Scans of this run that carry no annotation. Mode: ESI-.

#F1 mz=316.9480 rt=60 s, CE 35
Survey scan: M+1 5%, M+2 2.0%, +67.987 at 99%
{"ms2": [[112.9850, 10000]]}

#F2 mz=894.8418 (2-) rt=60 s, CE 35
{"ms2": [[1064.8042, 331], [996.8189, 693], [929.8350, 206], [928.8309, 1279], [861.8491, 211], [860.8442, 1266], [792.8564, 1440], [724.8702, 1368], [656.8831, 1188], [588.8957, 1752], [521.9124, 208], [520.9084, 2249], [453.9248, 216], [452.9216, 2651], [384.9338, 3394], [317.9505, 251], [316.9471, 5449], [249.9631, 260], [248.9596, 7666], [180.9725, 1764], [149.6272, 295], [149.6170, 357], [112.9852, 10000]]}

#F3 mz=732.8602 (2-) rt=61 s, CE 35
{"ms2": [[724.8694, 312], [656.8824, 441], [588.8956, 827], [528.8578, 333], [520.9084, 1135], [512.8776, 703], [510.8802, 237], [460.8656, 336], [452.9217, 1367], [444.8904, 1619], [442.8925, 381], [384.9336, 1644], [376.9023, 2212], [374.9052, 727], [316.9470, 3635], [308.9153, 3455], [306.9183, 1389], [254.9155, 258], [248.9595, 5083], [240.9278, 3850], [238.9308, 1672], [180.9723, 1483], [178.2954, 845], [172.9406, 508], [170.9436, 254], [112.9850, 10000], [104.9533, 4729], [102.9563, 2180]]}

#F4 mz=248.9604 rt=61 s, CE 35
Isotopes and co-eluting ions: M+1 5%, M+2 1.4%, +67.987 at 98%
{"ms2": [[112.9850, 4175], [44.9978, 10000]]}

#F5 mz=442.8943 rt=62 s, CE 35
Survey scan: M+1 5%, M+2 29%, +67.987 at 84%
{"ms2": [[268.7998, 1237], [266.8023, 606], [238.9306, 959], [210.8413, 717], [208.8441, 579], [180.9722, 235], [170.9433, 475], [152.8827, 592], [150.8858, 1204], [112.9850, 1945], [104.9533, 213], [102.9562, 10000], [96.9216, 751], [94.9245, 5122], [92.9275, 9673]]}

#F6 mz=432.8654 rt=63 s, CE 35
{"ms2": [[402.0304, 1197], [329.8042, 1295], [270.1810, 1198], [255.2433, 1274], [205.0168, 2386], [196.0009, 1171], [170.8465, 1974], [168.8491, 1298], [150.8834, 1881], [145.0610, 3865], [124.0068, 1759], [96.9217, 2590], [94.9244, 10000], [94.8812, 1072], [92.9274, 8696]]}

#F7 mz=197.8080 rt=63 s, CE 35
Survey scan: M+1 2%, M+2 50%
{"ms2": [[197.8071, 1475], [162.8384, 10000], [160.8415, 4124]]}

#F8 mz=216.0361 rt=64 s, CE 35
{"ms2": [[125.8727, 10000], [96.9217, 3772], [89.9880, 3647], [70.0237, 3899], [53.0258, 3826]]}

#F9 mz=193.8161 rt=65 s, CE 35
{"ms2": [[193.8147, 1024], [158.8460, 10000], [72.9928, 276], [59.0134, 463]]}

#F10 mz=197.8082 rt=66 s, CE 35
{"ms2": [[197.8071, 1868], [162.8383, 10000], [160.8414, 3950]]}

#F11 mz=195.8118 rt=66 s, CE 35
{"ms2": [[195.8101, 1050], [160.8413, 10000]]}

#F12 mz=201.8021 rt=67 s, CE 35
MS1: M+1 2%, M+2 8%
{"ms2": [[201.8011, 1224], [166.8324, 3000], [164.8353, 10000]]}

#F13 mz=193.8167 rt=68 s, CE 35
{"ms2": [[193.8147, 1038], [158.8460, 10000], [156.0647, 235], [135.0293, 567], [75.0083, 969]]}

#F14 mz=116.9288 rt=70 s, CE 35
{"ms2": [[116.9278, 5435], [99.9252, 10000], [73.0290, 858]]}

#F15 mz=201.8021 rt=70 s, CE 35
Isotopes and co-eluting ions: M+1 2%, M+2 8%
{"ms2": [[201.8012, 1373], [166.8324, 3296], [164.8353, 10000]]}

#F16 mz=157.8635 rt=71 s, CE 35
{"ms2": [[157.8621, 4546], [125.8725, 10000], [122.8935, 2617], [41.9981, 698]]}

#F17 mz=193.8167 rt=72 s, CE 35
{"ms2": [[193.8147, 1028], [158.8460, 10000], [44.9978, 246]]}

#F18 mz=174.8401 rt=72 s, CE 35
{"ms2": [[174.8387, 3740], [144.1562, 281], [131.0815, 338], [116.9279, 10000], [99.9252, 2197], [62.0401, 334], [58.0294, 370]]}

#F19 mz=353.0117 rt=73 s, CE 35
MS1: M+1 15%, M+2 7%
{"ms2": [[353.0092, 1927], [309.0197, 3137], [265.0296, 10000], [250.0065, 488], [237.0350, 3191], [236.9986, 605], [223.0193, 528], [221.0400, 955], [219.9720, 505], [219.0245, 401], [211.9670, 2299], [193.9929, 963], [191.9773, 1125], [183.9722, 2627], [179.9773, 365], [177.9982, 330], [167.9774, 1624], [165.9982, 396], [165.9617, 1578], [156.9614, 1442], [150.9509, 668], [150.0033, 580], [139.9825, 446], [138.9509, 1357], [123.9513, 571], [114.9510, 4722], [98.9561, 462], [96.9405, 1094]]}

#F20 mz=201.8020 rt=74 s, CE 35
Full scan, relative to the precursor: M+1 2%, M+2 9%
{"ms2": [[201.8011, 1570], [166.8324, 3281], [164.8353, 10000]]}

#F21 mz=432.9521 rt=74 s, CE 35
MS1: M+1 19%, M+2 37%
{"ms2": [[432.9503, 2644], [374.9914, 4734], [332.0036, 663], [331.0021, 10000], [307.0027, 448], [288.9917, 469], [276.9910, 1361], [265.0306, 511], [256.9654, 526], [251.9597, 1934], [248.9985, 1517], [236.9988, 448], [234.9810, 480], [233.9491, 1875], [232.9649, 898], [231.9337, 749], [230.9879, 429], [211.9671, 2837], [194.9881, 490], [183.9723, 1247], [167.9774, 2208], [165.9617, 665], [138.9508, 688], [114.9510, 1255], [96.9595, 1196], [94.9248, 558], [92.9277, 519], [78.9586, 779]]}

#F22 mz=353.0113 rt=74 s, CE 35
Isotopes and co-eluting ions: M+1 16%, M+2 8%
{"ms2": [[310.0222, 3811], [267.0274, 1022], [266.0320, 10000], [265.0304, 1603], [238.0372, 2483], [222.0416, 678], [212.9683, 1550], [211.9674, 1226], [194.9941, 492], [192.9780, 522], [191.9776, 563], [184.9733, 1199], [183.9726, 1126], [168.9778, 875], [167.9775, 943], [166.9623, 737], [165.9620, 851], [157.9618, 615], [156.9616, 947], [139.9510, 588], [138.9511, 922], [116.9478, 576], [115.9510, 2048], [114.9511, 3887], [97.9405, 611], [96.9406, 948], [94.9246, 1005], [92.9275, 523]]}

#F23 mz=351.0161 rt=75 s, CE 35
{"ms2": [[351.0150, 1892], [308.0240, 516], [307.0249, 3333], [264.0341, 1805], [263.0350, 10000], [248.0122, 527], [236.0395, 643], [235.0401, 3008], [221.0243, 510], [219.0450, 1069], [217.9769, 658], [217.0298, 482], [210.9715, 500], [209.9720, 2162], [191.9979, 698], [189.9823, 1017], [181.9772, 2494], [165.9823, 1743], [163.9667, 1808], [154.9662, 1483], [148.9557, 784], [136.9557, 1462], [121.9562, 592], [116.9279, 2925], [113.9548, 999], [112.9558, 4844], [94.9452, 956], [92.9275, 1570]]}

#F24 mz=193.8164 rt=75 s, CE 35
{"ms2": [[193.8144, 1105], [158.8460, 10000], [77.9317, 210]]}

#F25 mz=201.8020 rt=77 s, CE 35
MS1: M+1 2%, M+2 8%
{"ms2": [[201.8011, 1231], [166.8324, 2822], [164.8353, 10000], [74.0242, 519]]}

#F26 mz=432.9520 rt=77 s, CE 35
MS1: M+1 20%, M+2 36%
{"ms2": [[432.9509, 2385], [374.9917, 3916], [353.0101, 846], [332.0031, 797], [331.0022, 10000], [309.0196, 678], [307.0023, 595], [288.9911, 687], [276.9910, 1388], [265.0298, 1478], [256.9648, 897], [251.9597, 2313], [248.9987, 1322], [233.9491, 1622], [232.9653, 1024], [231.9334, 1074], [211.9672, 2839], [197.8074, 643], [183.9724, 1070], [167.9775, 1743], [165.9620, 555], [162.8384, 520], [160.8416, 751], [138.9511, 527], [114.9509, 826], [96.9595, 4380], [92.9275, 928], [78.9586, 2300]]}

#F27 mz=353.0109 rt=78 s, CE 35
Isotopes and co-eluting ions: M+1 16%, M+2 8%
{"ms2": [[353.0092, 2067], [309.0197, 2957], [265.0297, 10000], [250.0065, 363], [237.0350, 2942], [236.9987, 613], [223.0193, 468], [221.0401, 1160], [219.9721, 533], [219.0243, 473], [211.9670, 2507], [193.9929, 829], [191.9774, 1155], [185.9879, 408], [183.9722, 2578], [179.9773, 382], [167.9773, 1310], [165.9981, 457], [165.9617, 1522], [156.9614, 1445], [150.9509, 761], [150.0032, 602], [139.9825, 458], [138.9509, 1189], [123.9513, 549], [114.9510, 4788], [98.9562, 418], [96.9405, 750]]}

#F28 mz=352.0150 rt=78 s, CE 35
{"ms2": [[352.0146, 1070], [309.0204, 2629], [308.0242, 1654], [265.0303, 10000], [264.0343, 4802], [237.0355, 2871], [236.0395, 1427], [221.0407, 1188], [211.9673, 2363], [210.9711, 1036], [193.9933, 861], [191.9778, 1001], [183.9725, 2881], [182.9764, 1093], [167.9776, 1654], [166.9814, 637], [165.9620, 1554], [164.9657, 578], [156.9616, 1654], [155.9655, 828], [150.9511, 874], [138.9511, 1238], [137.9548, 591], [116.9280, 928], [114.9511, 5112], [113.9549, 2419], [96.9406, 836], [95.9444, 640]]}

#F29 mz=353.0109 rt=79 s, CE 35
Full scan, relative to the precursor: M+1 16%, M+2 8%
{"ms2": [[310.0222, 3599], [267.0272, 1475], [266.0321, 10000], [265.0304, 1610], [238.0372, 2966], [237.9997, 627], [237.0358, 1106], [222.0426, 735], [212.9682, 1484], [211.9676, 1536], [194.9931, 575], [192.9795, 560], [184.9732, 1490], [183.9728, 1528], [168.9779, 883], [167.9777, 1061], [166.9623, 757], [165.9619, 909], [157.9617, 672], [156.9619, 855], [139.9511, 766], [138.9511, 1112], [116.9480, 652], [115.9510, 2480], [114.9511, 4104], [98.9564, 582], [96.9406, 870], [92.9276, 811]]}

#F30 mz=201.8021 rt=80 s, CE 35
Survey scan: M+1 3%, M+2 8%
{"ms2": [[201.8012, 1782], [178.2986, 2473], [166.8323, 2891], [164.8354, 10000], [150.3398, 452], [123.7900, 424], [90.6617, 406], [89.2334, 376], [85.3861, 482], [71.5336, 413], [69.6420, 505], [62.8600, 389], [62.0964, 437], [61.6667, 417], [57.5134, 417], [50.7277, 776], [46.7250, 409], [43.1472, 471]]}

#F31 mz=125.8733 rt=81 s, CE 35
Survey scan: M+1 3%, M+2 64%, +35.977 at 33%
{"ms2": [[125.8726, 10000], [67.9771, 1257], [58.0626, 1279], [41.9982, 1393]]}

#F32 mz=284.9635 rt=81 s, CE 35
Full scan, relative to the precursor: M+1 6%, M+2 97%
{"ms2": [[160.8413, 1462], [125.8725, 10000], [123.8772, 213]]}

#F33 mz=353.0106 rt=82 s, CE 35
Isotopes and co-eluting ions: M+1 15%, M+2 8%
{"ms2": [[353.0094, 2118], [309.0197, 3225], [265.0297, 10000], [250.0065, 511], [237.0350, 3235], [236.9986, 568], [223.0194, 546], [221.0401, 1014], [219.9720, 600], [219.0244, 443], [211.9669, 2522], [193.9930, 934], [191.9774, 1108], [183.9722, 2820], [179.9774, 432], [178.9695, 409], [167.9774, 1643], [165.9981, 479], [165.9617, 1641], [156.9615, 1539], [150.9509, 745], [150.0033, 597], [139.9825, 458], [138.9509, 1311], [123.9513, 630], [114.9510, 5254], [98.9562, 510], [96.9405, 968]]}

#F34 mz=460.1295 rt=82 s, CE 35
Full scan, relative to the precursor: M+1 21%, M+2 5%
{"ms2": [[460.1296, 453], [416.1393, 1780], [372.1489, 1355], [344.1541, 1298], [328.1586, 349], [291.0096, 311], [275.0960, 414], [268.0520, 1193], [266.0318, 221], [265.0302, 5229], [251.0143, 651], [237.0354, 436], [236.9989, 217], [224.0626, 246], [211.9671, 484], [193.9932, 396], [183.9726, 271], [167.9776, 598], [124.1213, 10000], [114.9510, 301], [94.9248, 253], [92.9276, 315]]}

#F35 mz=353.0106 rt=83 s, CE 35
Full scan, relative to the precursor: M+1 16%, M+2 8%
{"ms2": [[311.0174, 666], [310.0222, 3784], [267.0271, 1638], [266.0321, 10000], [265.0305, 2008], [238.0365, 2876], [237.0356, 654], [222.0421, 814], [220.9735, 590], [212.9682, 1537], [211.9675, 1114], [194.9941, 573], [192.9784, 534], [184.9729, 1267], [183.9725, 1554], [168.9776, 752], [167.9776, 974], [166.9618, 606], [165.9620, 760], [157.9617, 860], [156.9615, 800], [139.9513, 756], [138.9511, 844], [116.9480, 622], [115.9510, 2778], [114.9511, 4155], [96.9406, 1083], [92.9276, 871]]}

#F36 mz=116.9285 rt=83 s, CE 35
{"ms2": [[116.9279, 5435], [99.9252, 10000], [73.0290, 287]]}

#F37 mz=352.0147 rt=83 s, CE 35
{"ms2": [[352.0142, 1119], [309.0204, 3521], [308.0245, 1509], [265.0303, 10000], [264.0343, 5537], [237.0355, 3276], [236.0395, 1569], [221.0404, 1052], [219.9726, 626], [219.0248, 782], [211.9673, 3081], [210.9710, 1141], [193.9933, 1011], [191.9775, 1367], [183.9725, 2998], [182.9763, 1445], [167.9777, 2164], [166.9816, 867], [165.9619, 1766], [164.9658, 980], [156.9617, 1686], [150.9510, 825], [150.0033, 759], [138.9511, 1642], [137.9548, 809], [114.9511, 5327], [113.9549, 2269], [96.9406, 1243]]}

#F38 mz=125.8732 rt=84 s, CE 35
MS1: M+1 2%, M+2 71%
{"ms2": [[125.8725, 8174], [82.0295, 2979], [79.9101, 1381], [65.0332, 1545], [59.0355, 1489], [57.9752, 10000], [41.9981, 1515], [41.0141, 1350]]}

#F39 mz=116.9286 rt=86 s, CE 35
{"ms2": [[116.9279, 5879], [99.9252, 10000], [73.0290, 298]]}

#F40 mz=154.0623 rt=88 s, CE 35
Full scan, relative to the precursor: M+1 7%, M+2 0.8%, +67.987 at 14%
{"ms2": [[67.0297, 10000]]}

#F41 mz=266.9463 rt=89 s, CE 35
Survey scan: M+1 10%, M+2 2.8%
{"ms2": [[248.9346, 777], [166.0124, 495], [165.0045, 7227], [152.9389, 303], [149.9392, 230], [133.9444, 1162], [125.9281, 1902], [123.0068, 497], [121.9989, 10000], [109.9333, 2469], [98.9553, 729]]}

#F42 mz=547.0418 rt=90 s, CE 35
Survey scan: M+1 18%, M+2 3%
{"ms2": [[357.0299, 1912], [167.0202, 10000], [124.0146, 222]]}

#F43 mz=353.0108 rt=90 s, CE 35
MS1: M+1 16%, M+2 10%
{"ms2": [[353.0102, 2332], [309.0205, 2969], [266.0311, 426], [265.0303, 10000], [250.0064, 432], [237.0355, 3000], [236.9989, 673], [223.0199, 416], [221.0404, 1036], [219.9724, 567], [211.9673, 2379], [193.9935, 715], [191.9778, 1141], [186.8556, 682], [183.9724, 2639], [177.9982, 405], [173.9667, 464], [167.9777, 1694], [167.0204, 1445], [165.9620, 1466], [156.9617, 1543], [150.9511, 899], [150.0035, 480], [139.9826, 440], [138.9510, 1465], [123.9515, 626], [114.9511, 5444], [96.9406, 1304]]}

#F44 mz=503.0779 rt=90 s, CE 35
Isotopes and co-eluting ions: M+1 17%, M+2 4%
{"ms2": [[334.9851, 518], [262.9640, 498], [168.0237, 205], [167.0202, 10000], [124.0146, 211]]}

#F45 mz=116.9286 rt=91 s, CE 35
{"ms2": [[116.9279, 5234], [99.9252, 10000], [73.0290, 431]]}

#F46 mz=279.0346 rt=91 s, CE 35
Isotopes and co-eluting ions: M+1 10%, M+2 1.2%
{"ms2": [[167.0202, 10000], [134.8938, 219], [124.0146, 3049], [97.0038, 209], [96.0198, 1289], [69.0090, 442]]}

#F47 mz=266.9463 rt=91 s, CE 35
{"ms2": [[224.9874, 1494], [201.0370, 238], [196.9926, 351], [194.9768, 677], [180.9978, 1476], [178.9823, 234], [168.9614, 1835], [166.9821, 898], [152.9665, 3420], [150.9873, 463], [148.9715, 283], [142.9822, 331], [140.9666, 1035], [136.9717, 390], [122.9560, 460], [114.9510, 2229], [96.9405, 520], [89.0239, 10000]]}

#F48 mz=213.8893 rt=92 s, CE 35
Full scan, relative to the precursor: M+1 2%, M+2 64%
{"ms2": [[125.8725, 10000]]}

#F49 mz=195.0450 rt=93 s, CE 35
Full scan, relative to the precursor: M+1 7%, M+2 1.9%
{"ms2": [[195.0439, 321], [160.8414, 1099], [132.0375, 387], [114.0269, 6255], [113.0207, 8687], [112.0144, 3572], [111.0082, 210], [90.0271, 1823], [89.0541, 2788], [89.0208, 10000], [88.0478, 5889], [88.0145, 4846], [87.0416, 1987], [87.0083, 319], [69.0310, 525], [68.0248, 584], [67.0185, 436], [61.0592, 2554], [61.0260, 287], [60.0530, 3110], [59.0467, 818], [45.0310, 580], [44.0248, 706], [42.0091, 981], [41.0028, 475]]}

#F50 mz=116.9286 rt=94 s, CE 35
{"ms2": [[116.9279, 5825], [99.9252, 10000], [73.0290, 377]]}

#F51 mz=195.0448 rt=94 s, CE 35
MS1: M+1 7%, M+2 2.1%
{"ms2": [[160.8415, 1661], [115.0303, 7539], [114.0241, 10000], [113.0210, 1067], [113.0178, 4143], [112.9557, 653], [112.0146, 1059], [91.0304, 1096], [90.0575, 2913], [90.0273, 1158], [90.0241, 7139], [89.0543, 1458], [89.0512, 5762], [89.0208, 7510], [89.0180, 3240], [88.0478, 3235], [88.0449, 1609], [88.0145, 3542], [87.0416, 1342], [62.0626, 1632], [61.0592, 2009], [61.0563, 2118], [60.0530, 2146], [46.0344, 589], [44.0248, 873], [43.0126, 560], [42.0091, 954], [41.0029, 587]]}

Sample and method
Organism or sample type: Homo sapiens
Instrument: Thermo Orbitrap Fusion Lumos Tribrid
Time: day 28 after CAR T infusion
Material: bone marrow serum
Treatment: CD19 CAR T cell therapy
Clinical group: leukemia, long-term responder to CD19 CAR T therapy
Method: reversed-phase negative
Sample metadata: outcome: Long-term responders
Data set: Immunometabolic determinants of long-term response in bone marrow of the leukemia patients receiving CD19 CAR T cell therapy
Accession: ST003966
